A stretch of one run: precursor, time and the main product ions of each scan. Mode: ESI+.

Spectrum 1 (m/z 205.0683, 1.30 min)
(66.0401 2) (81.9693 2) (82.9449 7) (84.0811 4) (127.1598 2) (149.0235 21) (158.1227 3) (162.9386 2) (165.0273 2) (173.1410 3) (188.0350 100) (189.1143 7)

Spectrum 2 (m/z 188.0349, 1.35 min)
(62.9096 6) (62.9767 5) (82.9447 12) (84.0808 100) (89.9530 6) (90.8730 6) (93.0319 6) (97.9509 6) (103.9563 7) (111.9442 6) (115.8609 8) (128.0782 7) (155.8668 7) (164.1154 8) (164.9588 6) (173.1928 6)

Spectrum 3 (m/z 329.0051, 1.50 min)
(98.9842 11) (174.9920 32) (176.9890 16) (195.1225 3) (240.0977 5) (250.9998 55) (252.0032 10) (252.9967 100)

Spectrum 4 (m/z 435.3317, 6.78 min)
(182.1538 2) (209.1646 38) (210.1486 15) (226.1910 59) (228.1590 5) (309.2528 3) (321.2641 7) (322.2482 82) (335.2439 5) (336.2274 100) (339.2747 6) (417.3216 33)

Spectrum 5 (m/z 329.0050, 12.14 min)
(80.9858 2) (98.9841 11) (174.9920 30) (176.9888 15) (195.1227 4) (250.9998 49) (252.0033 9) (252.9967 100) (256.1056 2) (292.1983 3) (293.0820 2) (311.2238 2)

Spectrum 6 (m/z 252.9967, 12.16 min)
(58.9657 6) (64.0637 6) (72.9325 5) (98.9841 100) (116.0817 5) (121.0076 6) (123.8684 6) (136.8289 8) (138.9157 6) (139.0343 7) (161.1839 6) (161.1877 5) (174.9921 64) (176.9889 56) (179.1701 6) (198.9966 8) (232.0126 6) (243.8880 6) (249.2345 6)

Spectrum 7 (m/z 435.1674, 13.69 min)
(267.0583 26) (290.0740 4) (294.1055 11) (308.0308 12) (390.1087 100) (391.1118 14)

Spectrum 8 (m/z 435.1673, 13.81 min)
(267.0582 24) (290.0745 5) (294.1054 11) (308.0306 12) (331.1257 2) (390.1085 100) (391.1120 13)

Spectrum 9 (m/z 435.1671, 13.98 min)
(267.0586 25) (268.0617 2) (290.0742 4) (294.1058 12) (308.0309 13) (390.1089 100) (391.1124 16) (391.2843 5)

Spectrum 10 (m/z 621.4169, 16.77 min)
(250.1664 5) (256.0163 5) (256.2069 5) (292.8667 5) (292.9210 5) (293.0112 6) (328.9349 5) (364.1981 4) (391.2838 20) (418.9710 4) (433.9360 4) (447.7162 6) (538.1381 5) (540.8586 4) (563.3741 13) (575.0754 4) (621.4170 100)

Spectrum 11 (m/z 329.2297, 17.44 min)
(80.0468 2) (98.9841 12) (101.8638 2) (111.0251 3) (113.0532 2) (143.0886 2) (174.9919 36) (176.9890 14) (216.8329 2) (230.2039 2) (250.0131 2) (250.9997 58) (252.0029 13) (252.8232 3) (252.9967 100) (256.0126 3) (266.3059 2) (292.7001 2) (292.8101 2) (299.0726 3) (313.1676 2) (329.2302 3)

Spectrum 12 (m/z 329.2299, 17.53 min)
(98.9841 13) (155.9404 2) (174.9921 31) (176.8943 2) (176.9892 14) (188.9170 2) (198.9852 2) (198.9933 2) (250.9998 59) (252.0033 10) (252.8230 2) (252.9968 100) (256.1333 3) (256.1624 3) (256.1844 3) (287.7259 2) (293.3633 2) (311.2239 2) (329.2292 3)

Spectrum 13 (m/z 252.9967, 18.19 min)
(62.8884 3) (71.0277 3) (72.0240 3) (73.0124 3) (74.0859 3) (76.0424 3) (83.0553 3) (90.0614 3) (98.9841 100) (100.9882 3) (112.0988 3) (123.0014 3) (130.9922 3) (174.9920 81) (175.9953 5) (176.9891 72) (191.9357 3) (198.9981 5) (226.2054 3)

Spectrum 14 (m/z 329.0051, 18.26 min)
(98.9842 14) (174.9920 32) (176.9890 15) (250.9999 55) (252.0032 10) (252.9968 100)

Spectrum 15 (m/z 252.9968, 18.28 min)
(55.0820 3) (91.9536 4) (98.9842 100) (118.0686 4) (152.9790 3) (174.9921 63) (175.9951 5) (176.9890 61) (185.0903 3) (201.1625 3)

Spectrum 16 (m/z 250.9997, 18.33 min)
(87.9454 2) (98.9841 76) (143.9811 2) (149.8751 2) (174.9919 100) (206.9451 2)

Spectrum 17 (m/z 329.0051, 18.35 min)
(98.9841 13) (174.9920 33) (176.9890 15) (250.9997 60) (252.0031 10) (252.9967 100)

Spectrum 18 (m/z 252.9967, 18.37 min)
(55.9581 4) (61.8903 4) (67.0243 4) (80.8866 4) (93.0882 4) (98.9841 100) (105.0496 4) (161.1881 4) (172.0008 4) (174.9920 73) (176.9889 70) (181.1729 4) (181.9382 5) (203.1476 4) (234.9270 4) (245.9361 4)

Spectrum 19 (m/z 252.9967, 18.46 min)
(62.0821 4) (62.9637 5) (65.0928 5) (74.9757 5) (98.9842 100) (110.0801 5) (121.1521 4) (166.2122 5) (174.9919 71) (175.9953 8) (176.9889 59) (180.0560 7) (195.1259 5) (205.8394 5) (213.7868 5)

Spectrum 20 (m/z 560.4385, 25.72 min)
(189.1637 4) (203.1793 2) (213.1637 14) (231.1741 41) (232.1776 5) (305.2109 8) (311.2577 84) (312.2609 10) (325.2737 3) (391.3199 3) (405.3356 3) (449.3773 8) (450.3808 2) (461.3617 2) (467.3876 35) (468.3911 10) (485.3983 11) (486.4017 3) (523.4140 2) (541.4236 100) (542.4272 26) (560.4379 9)

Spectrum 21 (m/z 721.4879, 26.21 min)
(198.9821 7) (220.9350 8) (228.8923 7) (251.8380 11) (256.0905 9) (284.2810 7) (311.2578 36) (328.9297 9) (391.2834 31) (447.7087 13) (449.2516 8) (559.4332 44) (571.5255 7) (602.8387 8) (615.2827 8) (643.4539 34) (644.6974 15) (667.4534 19) (685.4637 30) (701.5953 7) (703.4758 100) (716.4606 8)

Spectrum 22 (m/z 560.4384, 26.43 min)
(189.1635 4) (213.1635 12) (231.1738 38) (232.1773 3) (305.2107 8) (311.2574 78) (312.2607 7) (325.2733 3) (391.3195 3) (405.3352 2) (449.3765 8) (461.3608 2) (467.3871 32) (468.3909 9) (485.3979 11) (486.4010 2) (523.4134 3) (541.4231 100) (542.4267 23)

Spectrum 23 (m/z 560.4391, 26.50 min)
(189.1639 4) (213.1637 12) (231.1741 38) (232.1774 3) (249.1848 2) (305.2109 8) (311.2578 76) (312.2611 6) (325.2735 3) (391.3203 3) (405.3357 3) (449.3774 8) (450.3805 2) (461.3617 2) (467.3875 32) (468.3914 8) (475.3412 2) (485.3985 10) (486.4018 3) (523.4138 3) (541.4238 100) (542.4274 23)

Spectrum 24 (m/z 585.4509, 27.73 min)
(231.1740 5) (337.2732 20) (339.2894 3) (391.2841 2) (431.3503 2) (475.3926 12) (493.4030 50) (494.4065 5) (511.4130 13) (515.3710 2) (529.4234 2) (549.4281 3) (567.4388 100) (568.4435 7)

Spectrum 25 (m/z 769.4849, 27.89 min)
(489.2447 100) (490.2483 21) (521.3069 61) (522.3104 15)

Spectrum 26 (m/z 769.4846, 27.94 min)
(489.2445 100) (490.2479 23) (521.3067 61) (522.3102 15)

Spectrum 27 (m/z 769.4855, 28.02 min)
(489.2448 100) (490.2483 21) (521.3071 62) (522.3104 15)

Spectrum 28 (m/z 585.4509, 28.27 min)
(213.1636 2) (229.1583 3) (231.1739 6) (305.2104 2) (337.2732 24) (338.2768 2) (339.2890 5) (431.3516 2) (475.3927 13) (476.3965 4) (493.4030 50) (494.4063 15) (501.3572 2) (511.4131 14) (512.4169 4) (515.3718 2) (529.4236 2) (549.4283 4) (567.4389 100) (568.4422 29)

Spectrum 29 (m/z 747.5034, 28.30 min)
(198.9726 6) (256.0160 5) (256.0471 5) (256.0852 5) (293.0281 7) (328.9144 6) (337.2727 11) (391.2837 19) (472.9738 6) (481.3121 8) (490.2493 6) (491.2524 7) (492.2473 6) (529.4229 5) (585.4495 63) (627.4553 5) (644.6741 10) (669.4723 13) (691.2969 6) (693.4667 16) (711.4788 26) (729.4897 100)

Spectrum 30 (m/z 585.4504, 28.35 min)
(213.1636 2) (229.1583 3) (231.1741 6) (305.2105 2) (337.2732 23) (338.2769 2) (339.2887 4) (431.3507 2) (475.3927 12) (476.3965 4) (493.4030 49) (494.4065 15) (501.3557 2) (511.4132 13) (512.4169 5) (515.3721 2) (529.4239 3) (549.4293 4) (567.4390 100) (568.4424 29)

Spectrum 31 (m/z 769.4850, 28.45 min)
(489.2445 100) (490.2480 24) (491.2505 3) (521.3069 62) (522.3104 17)

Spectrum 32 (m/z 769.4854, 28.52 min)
(489.2445 100) (490.2480 24) (491.2506 2) (521.3068 61) (522.3103 16)

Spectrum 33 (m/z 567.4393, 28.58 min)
(211.1475 3) (279.2108 2) (309.2567 3) (337.2825 4) (391.2993 4) (405.3134 2) (447.6882 2) (457.3815 2) (469.3218 2) (475.3924 55) (476.3972 6) (493.4030 100) (494.4069 6) (511.4131 37) (512.4170 2) (531.4210 3) (549.4288 19)

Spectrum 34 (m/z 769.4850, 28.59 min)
(489.2448 100) (490.2482 20) (521.3070 65) (522.3105 15)

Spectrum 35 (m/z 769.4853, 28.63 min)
(489.2443 100) (490.2478 21) (521.3065 61) (522.3101 15)

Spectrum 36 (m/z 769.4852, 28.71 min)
(489.2448 100) (490.2483 21) (521.3069 64) (522.3104 15)

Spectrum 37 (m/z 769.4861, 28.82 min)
(489.2445 100) (490.2480 23) (521.3068 63) (522.3102 16)

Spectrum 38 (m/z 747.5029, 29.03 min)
(251.8233 3) (292.8796 3) (293.1645 3) (295.3060 3) (337.2729 11) (391.2833 4) (431.2365 3) (472.9699 3) (567.4402 3) (577.7387 3) (585.4493 61) (586.4551 10) (627.4557 5) (644.6671 5) (651.4625 3) (664.3953 3) (669.4674 10) (675.4633 4) (693.4691 13) (711.4797 28) (729.4902 100) (730.5012 3)

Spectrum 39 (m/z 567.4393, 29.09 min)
(197.1314 2) (211.1479 2) (253.1946 2) (309.2557 3) (328.9142 2) (337.2764 3) (351.3041 2) (391.2990 3) (405.3121 2) (419.3299 2) (447.6865 3) (457.3810 3) (475.3924 55) (476.3953 5) (493.4029 100) (494.4059 7) (497.3623 2) (511.4132 35) (512.4169 4) (531.4180 3) (549.4282 19)

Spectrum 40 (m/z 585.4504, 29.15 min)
(213.1634 2) (229.1583 2) (231.1738 6) (305.2107 2) (337.2731 19) (339.2887 4) (431.3507 2) (475.3926 13) (476.3956 2) (493.4028 51) (494.4063 8) (501.3560 2) (511.4130 14) (512.4171 2) (515.3724 2) (529.4243 2) (549.4286 4) (567.4389 100) (568.4427 15)

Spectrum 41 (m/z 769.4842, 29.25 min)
(489.2444 100) (490.2479 20) (521.3068 65) (522.3103 14)

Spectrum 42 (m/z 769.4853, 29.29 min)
(489.2444 100) (490.2480 21) (521.3066 64) (522.3102 15)

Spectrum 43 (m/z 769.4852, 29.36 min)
(489.2442 100) (490.2478 21) (521.3064 62) (522.3099 15)

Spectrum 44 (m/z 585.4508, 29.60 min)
(213.1634 3) (229.1583 2) (231.1739 7) (337.2731 24) (338.2770 2) (339.2889 4) (475.3926 12) (476.3965 4) (493.4028 48) (494.4063 15) (501.3565 2) (511.4131 12) (512.4169 4) (515.3718 2) (529.4240 2) (549.4291 4) (567.4390 100) (568.4426 29)

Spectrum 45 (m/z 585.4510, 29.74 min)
(213.1634 2) (229.1582 2) (231.1738 6) (305.2104 2) (337.2730 21) (339.2888 4) (431.3507 2) (475.3924 13) (493.4026 53) (494.4062 7) (501.3562 2) (501.3924 2) (511.4130 13) (515.3713 2) (529.4238 3) (549.4285 4) (567.4388 100) (568.4433 10)

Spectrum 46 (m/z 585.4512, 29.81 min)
(213.1633 2) (229.1582 2) (231.1737 6) (337.2729 21) (339.2888 4) (431.3512 2) (475.3925 13) (493.4026 49) (494.4064 5) (501.3556 2) (511.4131 14) (529.4228 2) (549.4286 5) (567.4388 100) (568.4419 9)

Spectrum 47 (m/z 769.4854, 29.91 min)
(489.2446 100) (490.2481 21) (521.3069 63) (522.3105 15) (750.5488 3)

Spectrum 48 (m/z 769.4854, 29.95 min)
(489.2449 100) (490.2484 20) (521.3070 65) (522.3105 14) (750.5487 3)

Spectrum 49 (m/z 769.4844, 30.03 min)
(489.2446 100) (490.2483 20) (521.3068 64) (522.3104 15)

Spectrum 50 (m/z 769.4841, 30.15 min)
(489.2447 100) (490.2482 24) (491.2507 3) (521.3070 62) (522.3104 16) (523.3130 2)

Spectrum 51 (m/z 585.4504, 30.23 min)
(213.1634 2) (229.1583 3) (231.1739 7) (305.2105 2) (337.2731 22) (338.2763 2) (339.2888 4) (431.3512 2) (475.3925 11) (476.3963 4) (493.4029 47) (494.4063 15) (501.3561 2) (511.4132 13) (512.4162 4) (529.4237 2) (549.4288 4) (567.4390 100) (568.4424 27)

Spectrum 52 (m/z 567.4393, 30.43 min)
(309.2570 2) (328.9044 2) (337.2736 3) (391.2868 4) (393.3144 2) (447.6839 2) (475.3926 55) (476.3944 2) (493.4031 100) (511.4133 38) (531.4183 2) (549.4293 17)

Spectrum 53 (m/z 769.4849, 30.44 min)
(489.2447 100) (490.2483 25) (491.2510 3) (521.3071 63) (522.3105 17)

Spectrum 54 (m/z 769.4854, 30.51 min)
(489.2446 100) (490.2481 25) (491.2507 3) (521.3069 62) (522.3104 17) (523.3133 2)

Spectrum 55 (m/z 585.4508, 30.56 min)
(213.1636 3) (229.1585 2) (231.1742 6) (305.2109 2) (337.2733 21) (339.2891 4) (475.3930 12) (476.3961 2) (493.4032 53) (494.4066 9) (501.3561 2) (501.3929 2) (511.4133 15) (512.4162 2) (515.3724 2) (529.4239 3) (549.4294 4) (567.4390 100) (568.4427 14)

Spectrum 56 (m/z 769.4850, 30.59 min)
(489.2447 100) (490.2482 22) (521.3069 63) (522.3103 15)

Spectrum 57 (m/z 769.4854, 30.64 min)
(489.2447 100) (490.2481 21) (521.3068 64) (522.3102 15)

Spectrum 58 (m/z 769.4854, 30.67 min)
(489.2444 100) (490.2480 25) (491.2503 2) (521.3066 60) (522.3100 17)

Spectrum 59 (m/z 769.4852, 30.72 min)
(489.2444 100) (490.2479 20) (521.3067 61) (522.3101 14)

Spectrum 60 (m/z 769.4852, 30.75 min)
(489.2445 100) (490.2480 24) (491.2502 3) (521.3068 62) (522.3102 17)

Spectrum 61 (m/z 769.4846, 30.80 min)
(489.2444 100) (490.2480 24) (491.2501 3) (521.3066 62) (522.3099 18) (523.3130 2)

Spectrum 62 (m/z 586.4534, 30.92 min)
(213.1635 2) (229.1583 2) (231.1738 5) (305.2104 2) (337.2733 21) (338.2762 2) (339.2894 4) (475.3926 9) (476.3950 3) (493.4031 45) (494.4063 17) (511.4130 12) (512.4179 4) (529.4247 2) (549.4294 3) (567.4389 100) (568.4424 33)

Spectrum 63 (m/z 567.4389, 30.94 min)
(197.2132 3) (198.9660 4) (255.9816 5) (256.0391 5) (256.1320 4) (295.0213 4) (309.3317 4) (317.1692 4) (330.3228 4) (334.2809 4) (335.3967 4) (346.2964 4) (373.6963 5) (424.5120 4) (447.6682 6) (475.3927 47) (476.3937 13) (493.4028 100) (494.4068 23) (511.4137 37) (512.4144 5) (549.4296 15)

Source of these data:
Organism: Ascophyllum nodosum
Acquired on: LTQ Orbitrap
Sample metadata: material: seaweed tissue extract; extract: ethyl acetate
Title: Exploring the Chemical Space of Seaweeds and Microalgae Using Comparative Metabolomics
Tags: microalgae, seaweed, comparative metabolomics, chemical diversity
